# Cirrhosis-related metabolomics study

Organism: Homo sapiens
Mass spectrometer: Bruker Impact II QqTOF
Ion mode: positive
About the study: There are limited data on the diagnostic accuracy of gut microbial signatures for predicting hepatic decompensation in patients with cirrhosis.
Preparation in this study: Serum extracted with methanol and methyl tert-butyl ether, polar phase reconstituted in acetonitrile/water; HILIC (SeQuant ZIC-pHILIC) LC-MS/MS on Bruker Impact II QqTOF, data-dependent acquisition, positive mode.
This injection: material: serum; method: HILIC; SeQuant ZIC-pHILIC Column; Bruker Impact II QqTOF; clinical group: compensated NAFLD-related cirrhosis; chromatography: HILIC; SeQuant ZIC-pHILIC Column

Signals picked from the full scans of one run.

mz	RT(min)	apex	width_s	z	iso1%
241.187	28.65	4.8e2	10	-	-
269.255	28.66	9.5e2	18	-	-
325.277	28.66	5.3e2	4	-	-
283.237	28.68	6.8e2	3	-	-
437.274	28.69	6.5e2	27	-	-
758.579	28.71	6.4e2	36	-	-
314.277	28.71	6.4e2	18	-	-
297.250	28.72	8.3e2	22	-	-
104.075	28.73	6.4e2	15	-	-
227.170	28.73	4.3e2	5	-	-
342.309	28.73	4.2e2	4	-	-
122.086	28.74	5.7e2	9	-	-
309.287	28.74	4.8e2	8	-	-
522.961	28.75	5.7e2	12	-	-
269.219	28.77	7.9e2	24	-	-
172.140	28.77	5.0e2	7	-	-
241.186	28.79	5.7e2	16	-	-
433.241	28.79	5.7e2	5	-	-
241.226	28.79	5.4e2	4	-	-
253.224	28.79	4.4e2	3	-	-
391.293	28.79	4.3e2	4	-	-
268.021	28.79	4.1e2	4	-	-
199.176	28.79	3.8e2	8	-	-
115.117	28.82	7.2e2	38	-	-
241.011	28.82	4.5e2	8	-	-
411.259	28.84	1.2e3	16	-	-
199.103	28.84	4.8e2	4	-	-
166.972	28.87	8.2e2	11	-	-
147.120	28.87	6.4e2	4	-	-
313.148	28.89	6.3e2	3	-	-
164.976	28.89	1.5e3	20	-	-
112.969	28.89	7.8e2	5	-	-
300.262	28.89	5.8e2	4	-	-
86.101	28.89	5.7e2	11	-	-
312.306	28.90	5.8e2	4	-	-
90.059	28.90	5.8e2	8	-	-
298.288	28.91	5.9e2	12	-	-
122.086	28.91	4.7e2	10	-	-
387.946	28.92	8.7e2	17	-	-
353.348	28.92	5.3e2	8	-	-
